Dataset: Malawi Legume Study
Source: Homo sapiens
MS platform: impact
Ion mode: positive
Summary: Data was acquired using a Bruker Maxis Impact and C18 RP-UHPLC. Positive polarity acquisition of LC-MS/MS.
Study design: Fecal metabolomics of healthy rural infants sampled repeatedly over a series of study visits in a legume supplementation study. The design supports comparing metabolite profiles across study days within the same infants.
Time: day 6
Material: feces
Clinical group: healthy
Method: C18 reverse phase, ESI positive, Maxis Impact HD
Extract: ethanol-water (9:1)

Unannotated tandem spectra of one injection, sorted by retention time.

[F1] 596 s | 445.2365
#Mass, Int. (%)
445.2411, 100
443.3327, 26
263.9605, 6
399.2375, 6
148.0095, 6
123.0402, 5
443.2234, 5
265.1240, 5
163.1057, 4
147.0037, 4
177.1102, 4
443.1805, 4
90.9775, 3
357.1667, 3
226.9495, 3
239.0622, 3
399.9346, 3
380.9207, 3
311.8664, 3
354.2272, 3
389.1815, 3
406.9944, 3

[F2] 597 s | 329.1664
#Mass, Int. (%)
124.0820, 100
90.9748, 95
207.1251, 95
183.0627, 93
287.0020, 66
267.1600, 64
182.0880, 59
271.1204, 59
83.0096, 55
256.1233, 54
132.0826, 52
158.9651, 52
166.1170, 50
327.2427, 48
91.9816, 46
149.0124, 45
89.9797, 41
101.0682, 41
197.0799, 41
149.0907, 39
164.0972, 39
165.1156, 39

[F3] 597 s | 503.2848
#Mass, Int. (%)
503.2802, 100
501.3357, 15
457.2755, 12
501.2673, 9
362.0400, 9
132.9845, 7
501.3923, 6
225.1426, 5
465.2435, 5
239.1705, 4
298.9191, 4
366.9731, 4
195.0985, 4
233.0291, 4
289.0245, 4
289.1072, 4
433.0603, 4
448.2740, 4
237.9848, 4
438.9737, 4
458.2832, 4
235.1347, 4

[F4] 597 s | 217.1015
#Mass, Int. (%)
217.1034, 100
80.9495, 12
90.9739, 5
87.9762, 5
148.9726, 5
193.0085, 4
142.8279, 3
163.0043, 3
215.0886, 3

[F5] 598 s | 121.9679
#Mass, Int. (%)
121.9654, 100
81.0506, 8
83.0617, 5

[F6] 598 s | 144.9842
#Mass, Int. (%)
121.9656, 100
144.9816, 34
131.9625, 10
122.9664, 4
123.9663, 3
85.0393, 2
132.9638, 1

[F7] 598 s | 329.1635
#Mass, Int. (%)
158.9640, 100
327.1767, 73
283.1526, 55
165.1138, 53
174.0186, 51
191.0164, 49
192.1755, 44
83.0626, 39
327.0837, 39
105.0297, 37
123.0800, 37
124.0832, 37
148.0887, 35
194.0342, 35
313.2716, 33
262.0993, 32
263.9495, 32
255.1245, 29
207.1227, 28
327.2429, 28
90.9768, 27
123.0409, 27

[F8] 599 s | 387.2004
#Mass, Int. (%)
387.2004, 100
385.2572, 41
169.0320, 19
385.1788, 15
238.9849, 8
339.1922, 6
191.0082, 6
225.0693, 5
191.1154, 4
293.0378, 4
347.1791, 4
97.0636, 4
303.1414, 4
320.8743, 4
342.2003, 4
343.1417, 4
346.1411, 4
249.9973, 4
148.0018, 4
195.0621, 4
252.8759, 4
255.0589, 4

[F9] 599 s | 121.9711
#Mass, Int. (%)
120.0821, 100

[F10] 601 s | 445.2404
#Mass, Int. (%)
445.2352, 100
443.3328, 69
195.9683, 13
443.2305, 9
370.1505, 9
121.0706, 9
374.9902, 8
331.9510, 8
438.0986, 8
226.9558, 7
281.1402, 7
255.1144, 7
359.1816, 7
105.0188, 7
235.9744, 7
317.2044, 7
197.0731, 6
230.0070, 6
264.1409, 6
232.0907, 6
399.2372, 6
362.0892, 5

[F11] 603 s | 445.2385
#Mass, Int. (%)
445.2393, 100
443.3330, 70
443.2270, 21
399.2354, 15
377.4049, 12
309.1334, 11
254.0521, 9
315.1917, 9
377.0078, 8
180.0992, 8
179.0623, 8
357.0742, 8
399.9337, 7
331.9568, 7
389.1714, 7
101.0698, 7
148.0098, 7
316.0331, 7
323.1075, 7
389.0934, 7
95.0834, 6
137.0965, 6

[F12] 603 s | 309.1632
#Mass, Int. (%)
177.1260, 100
263.9641, 94
291.1347, 88
219.1284, 82
182.0477, 79
158.9651, 76
254.1436, 76
90.9772, 70
227.1001, 70
307.1608, 70
223.0909, 67
223.1309, 55
251.0630, 52
307.1252, 52
225.1083, 48

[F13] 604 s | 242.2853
#Mass, Int. (%)
242.2836, 100
90.9751, 8
213.9805, 7
85.1026, 7
172.9885, 6
179.9762, 5
214.1250, 5
157.9787, 5
183.0262, 5
113.1270, 4
200.1060, 4

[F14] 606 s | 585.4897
#Mass, Int. (%)
582.3706, 100
582.8735, 97
582.4603, 31
583.3713, 30
582.2949, 17
226.9537, 17
558.0085, 16
303.9527, 15
583.3174, 15
554.4005, 13
101.0693, 11
261.1802, 11
265.1718, 11
215.1501, 11
253.9254, 11
583.8076, 11
235.9693, 10
260.9531, 10
416.2659, 10
379.1945, 10
549.3533, 10
583.8687, 10

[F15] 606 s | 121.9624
#Mass, Int. (%)
121.9648, 100
105.0717, 10
106.0617, 9
107.0597, 8
108.9448, 8

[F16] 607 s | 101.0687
#Mass, Int. (%)
101.0710, 100
83.0828, 2

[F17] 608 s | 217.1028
#Mass, Int. (%)
217.1045, 100
90.9768, 5
108.9905, 5
147.9974, 4
144.9843, 4
201.0828, 3
80.9471, 3
175.0896, 3
201.1253, 3
189.1004, 3
161.0957, 3
178.0991, 3
80.9302, 3
173.9865, 3
135.0912, 2
162.1023, 2
174.1010, 2
158.9639, 2
107.9674, 2

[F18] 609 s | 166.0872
#Mass, Int. (%)
124.0862, 100
148.0880, 19
125.0848, 7
125.0739, 5
149.0855, 4
84.0442, 3
107.0604, 3

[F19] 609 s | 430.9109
#Mass, Int. (%)
226.9511, 100
428.3050, 41
90.9753, 40
429.2803, 35
158.9630, 26
294.9447, 16
227.9538, 13
343.1890, 13
171.0149, 12
384.0223, 10
429.1066, 10
108.9766, 10
429.3475, 9
309.1768, 8
188.1144, 8
299.1383, 8
304.1967, 8
363.0032, 8
294.0127, 8
386.9800, 8
163.1093, 7
344.2243, 7

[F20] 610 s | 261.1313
#Mass, Int. (%)
261.1324, 100
90.9738, 19
126.0259, 12
161.0687, 10
158.9575, 9
245.1688, 7
161.0898, 6
136.0833, 6
259.2169, 5
192.0208, 5

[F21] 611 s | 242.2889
#Mass, Int. (%)
242.2862, 100
186.1039, 10
201.1319, 9
213.9840, 9
106.9507, 8
123.1137, 7
202.1225, 7
156.1110, 6
191.9451, 6
90.9785, 5
175.0345, 5
201.0804, 4

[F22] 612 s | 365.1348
#Mass, Int. (%)
365.1377, 100
90.9764, 52
226.9512, 46
158.9628, 28
363.1812, 20
162.9966, 14
227.9569, 10
250.8983, 10
252.8675, 9
181.0958, 9
301.9176, 8
305.2077, 8
126.0227, 8
91.9796, 7
191.0096, 7
229.0766, 7
131.0332, 6
295.8980, 6
215.9355, 6
237.1098, 6
164.0961, 6
218.0194, 6

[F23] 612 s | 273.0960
#Mass, Int. (%)
230.1418, 100
273.0986, 94
149.0696, 28
231.1253, 27
271.2956, 25
221.7725, 24
271.1528, 18
271.1178, 16
96.8529, 15
231.2509, 15
176.1374, 14
230.1028, 14
118.9703, 11

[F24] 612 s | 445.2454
#Mass, Int. (%)
445.2397, 100
443.2963, 33
443.3331, 24
399.2326, 24
226.9516, 13
135.0823, 10
177.0903, 10
341.2073, 9
175.0043, 8
312.9456, 7
331.9401, 7
380.9994, 7
442.2617, 7
277.1331, 7
279.1500, 6
375.2149, 6
415.2846, 6
231.0996, 6
442.4283, 6
241.0589, 6
195.9689, 6
209.0818, 5

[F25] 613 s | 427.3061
#Mass, Int. (%)
427.3038, 100
226.9547, 27
158.9623, 15
425.2205, 12
90.9776, 12
181.0847, 7
244.0217, 6
381.2027, 6
392.3190, 5
171.1046, 5
199.9803, 5
233.1055, 5
371.1947, 5
386.9655, 5
296.8839, 5
312.2295, 5
255.1120, 4
307.2405, 4
179.1027, 4
193.0824, 4
260.0892, 4
347.1503, 4

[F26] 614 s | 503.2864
#Mass, Int. (%)
503.2847, 100
501.3431, 12
457.2871, 12
501.2617, 9
135.0111, 6
179.1039, 6
233.0193, 6
85.0636, 6
109.0854, 5
97.0639, 5
431.3577, 5
291.1953, 4
282.1328, 4
335.1854, 4
437.1578, 4
189.0072, 4
254.9828, 4
320.8647, 4
443.9887, 4
163.1515, 4
271.1225, 4
301.0089, 4

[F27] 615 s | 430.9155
#Mass, Int. (%)
226.9496, 100
429.2845, 27
158.9651, 21
429.3165, 19
90.9755, 15
429.2113, 10
101.0727, 8
428.2450, 7
124.0898, 7
295.1632, 6
428.3012, 6
184.8844, 6
221.0766, 5
190.0110, 5
227.9542, 5
152.1487, 5
360.9591, 5
158.9308, 4
228.9492, 4
311.1484, 4
364.9629, 4
281.9890, 4

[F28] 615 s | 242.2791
#Mass, Int. (%)
242.2825, 100
201.1297, 9
201.1086, 6
85.0968, 6
197.9952, 6
172.9800, 5
213.9861, 4
225.0677, 4
150.0801, 4
171.1051, 4
214.1065, 4
183.0686, 4
213.0955, 4
134.0825, 4
195.9697, 4
199.0860, 4
212.9870, 4
128.0595, 3

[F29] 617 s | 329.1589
#Mass, Int. (%)
329.1573, 100
90.9738, 10
250.9861, 7
165.0490, 7
284.1605, 6
327.1851, 6
263.9480, 6
123.0400, 5
239.0844, 5
259.0896, 5
105.0046, 5
193.0409, 5
286.9845, 5
255.1246, 5
327.0479, 5
327.2203, 5
91.9794, 4
124.0461, 4
139.0297, 4
164.1156, 4
283.1480, 4
327.2726, 4

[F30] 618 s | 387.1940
#Mass, Int. (%)
387.1978, 100
385.2533, 40
385.2927, 11
216.9237, 8
191.0147, 8
385.1851, 8
138.0705, 7
169.0367, 7
341.1988, 6
385.0649, 5
255.1078, 5
241.9855, 5
90.9745, 4
202.0907, 4
209.1291, 4
135.0419, 4
181.9481, 4
385.3288, 4
260.1224, 4
127.0749, 4
183.0665, 3
313.1586, 3

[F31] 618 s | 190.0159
#Mass, Int. (%)
104.0078, 100
87.9768, 44
147.0182, 34
122.0222, 28
173.9800, 27
148.0059, 23
103.9892, 15
184.9023, 15
147.9364, 14
173.0876, 13
147.0936, 12
105.0018, 11
135.0939, 11
174.1219, 11
117.0381, 10
125.0698, 9

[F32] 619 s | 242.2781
#Mass, Int. (%)
85.1010, 100
90.9759, 83
107.9658, 71
213.9807, 66
122.0930, 55
195.0947, 49
175.9583, 40
196.9789, 38
227.1286, 37
172.9751, 35
86.9846, 34
87.9738, 32
221.0035, 29
195.9752, 25

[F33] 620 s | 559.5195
#Mass, Int. (%)
559.5203, 100
226.9480, 6
515.3196, 4
158.9668, 3
557.3757, 3
457.2738, 3
258.0070, 3
557.2932, 3
556.3651, 2
417.0566, 2
394.2284, 2
181.0936, 2
388.7640, 2
96.0867, 2
206.1490, 2
281.2268, 2
242.2804, 2
363.2495, 2
527.8064, 2
80.9488, 2
235.1676, 2
197.0797, 2

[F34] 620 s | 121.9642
#Mass, Int. (%)
121.9654, 100
83.0609, 25

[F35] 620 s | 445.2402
#Mass, Int. (%)
445.2389, 100
443.3423, 41
443.2899, 13
399.2304, 12
443.2287, 11
158.9592, 9
87.9860, 9
233.0250, 8
254.0412, 8
399.9271, 7
389.1588, 7
155.0742, 7
196.9785, 6
151.0712, 6
174.0923, 6
276.9517, 6
133.0979, 5
143.1024, 5
221.0213, 5
235.1339, 5
95.0866, 5
231.0463, 5

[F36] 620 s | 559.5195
#Mass, Int. (%)
559.5170, 100
226.9539, 4
87.0438, 2
515.3170, 2
123.0395, 1
557.3636, 1
476.9652, 1
311.8814, 1
420.8767, 1
326.8118, 1
557.3938, 1
486.2732, 1
184.9867, 1
346.9835, 1
372.8144, 1
89.0582, 1
232.8849, 1
147.0183, 1
218.9009, 1
457.2780, 1
556.3199, 1
206.7586, 1

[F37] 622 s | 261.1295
#Mass, Int. (%)
261.1312, 100
126.0291, 26
90.9755, 16
153.1661, 7
201.1175, 7
85.0754, 6
199.1120, 6
136.0858, 5
259.2834, 5
217.1701, 5
218.1364, 4
235.1378, 3

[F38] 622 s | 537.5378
#Mass, Int. (%)
282.2783, 100
537.5354, 67
283.2835, 20
299.3046, 18
281.2957, 8
284.2844, 4
147.0132, 3
255.1300, 3
254.2462, 3
300.3091, 3
534.3610, 3
200.9640, 2
400.9714, 2
291.1665, 2
535.2934, 2
101.0682, 2
263.1465, 2
321.1842, 2
520.5204, 2
195.9697, 2
471.1851, 2
282.1719, 2

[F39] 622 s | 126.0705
#Mass, Int. (%)
124.0879, 100
84.0782, 40
118.9793, 36
107.0582, 32

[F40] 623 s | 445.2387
#Mass, Int. (%)
445.2412, 100
443.3338, 68
331.9482, 15
443.2258, 10
376.0088, 10
399.2318, 10
233.0261, 9
195.9637, 9
226.9499, 9
309.1783, 8
147.0108, 8
332.9525, 8
297.9967, 7
104.0125, 6
205.1062, 6
258.9479, 6
118.1104, 6
389.1735, 6
142.1664, 6
115.0853, 5
277.1055, 5
87.9791, 5

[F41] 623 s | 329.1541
#Mass, Int. (%)
207.1233, 100
190.9977, 78
281.0702, 57
137.0586, 56
282.8973, 54
90.0606, 49
184.0667, 46
158.9651, 44
105.0042, 43
240.1417, 43
202.0915, 41
213.9868, 41
230.0888, 37
123.0418, 35
148.0099, 35
90.9578, 33
190.0234, 33
255.1192, 33
90.9773, 32
195.1370, 32
327.1367, 32
194.0843, 30

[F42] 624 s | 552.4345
#Mass, Int. (%)
550.6277, 100
298.3491, 15
459.3669, 14
205.1567, 10
121.1007, 9
87.0422, 9
255.2125, 9
200.1185, 8
284.2975, 8
285.2979, 8
336.2391, 8
472.3652, 8
185.1315, 8
550.3162, 8
349.2547, 6
111.1135, 5
214.1340, 5
365.1689, 5
379.0160, 5
100.0857, 5
280.2220, 5
550.4112, 5

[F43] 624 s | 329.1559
#Mass, Int. (%)
329.1585, 100
90.9780, 33
165.1128, 17
327.0998, 14
148.0066, 11
283.1527, 11
207.1207, 10
124.0922, 9
111.0782, 8
261.0917, 8
193.0544, 7
105.0347, 7
204.9866, 7
137.0523, 7
183.0593, 7
204.0439, 6
327.2505, 6
111.1076, 6
125.0179, 6
263.9449, 6
166.0989, 6
190.8947, 6

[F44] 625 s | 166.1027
#Mass, Int. (%)
124.0868, 100
125.0802, 6
84.0446, 5
148.0829, 4
151.0142, 3
107.0610, 3
149.0605, 2
149.0807, 2
116.8646, 2
83.0594, 2
82.0247, 2
124.0510, 1

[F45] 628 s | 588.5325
#Mass, Int. (%)
588.5406, 100
586.0565, 16
586.4193, 15
253.9314, 15
368.9601, 12
586.9202, 10
562.5586, 10
585.3250, 10
195.9679, 8
345.2491, 8
409.9023, 8
444.1435, 8
353.1069, 7
565.3345, 7
326.1728, 7
402.9120, 7
237.9789, 7
177.1204, 7
496.8955, 7
516.9680, 7
554.5076, 7
307.0559, 6

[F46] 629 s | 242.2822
#Mass, Int. (%)
242.2832, 100
195.9681, 10
106.9614, 8
222.0148, 5
173.9974, 5
124.0807, 4
175.0309, 4
199.1229, 4
90.9787, 4
162.0999, 4
184.8934, 4
186.1104, 3
219.0103, 3
173.0173, 3
223.1008, 3
225.1149, 3
135.0547, 3

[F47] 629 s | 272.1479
#Mass, Int. (%)
272.1513, 100
230.1415, 54
270.2815, 26
231.1358, 25
148.0858, 21
203.0306, 12
241.0093, 10
149.0746, 9
225.1020, 9
124.0878, 9
139.0735, 9
135.0025, 7
205.0649, 7
191.1344, 6
197.0791, 6
227.0294, 6
230.0856, 6
188.1187, 5
202.9473, 5

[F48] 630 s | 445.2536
#Mass, Int. (%)
443.3347, 100
443.2318, 43
195.9717, 42
331.9450, 31
399.2307, 31
90.9758, 28
263.9560, 27
376.9450, 21
158.9646, 21
226.9458, 19
213.9824, 18
343.1742, 18
264.9295, 16
321.0619, 15
216.9069, 15
376.2616, 15
399.9335, 15
175.0380, 14
231.0032, 14
243.9408, 14
442.7341, 14
375.1512, 14

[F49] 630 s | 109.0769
#Mass, Int. (%)
109.0756, 100
93.0559, 5

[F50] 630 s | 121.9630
#Mass, Int. (%)
121.9643, 100
82.0643, 25
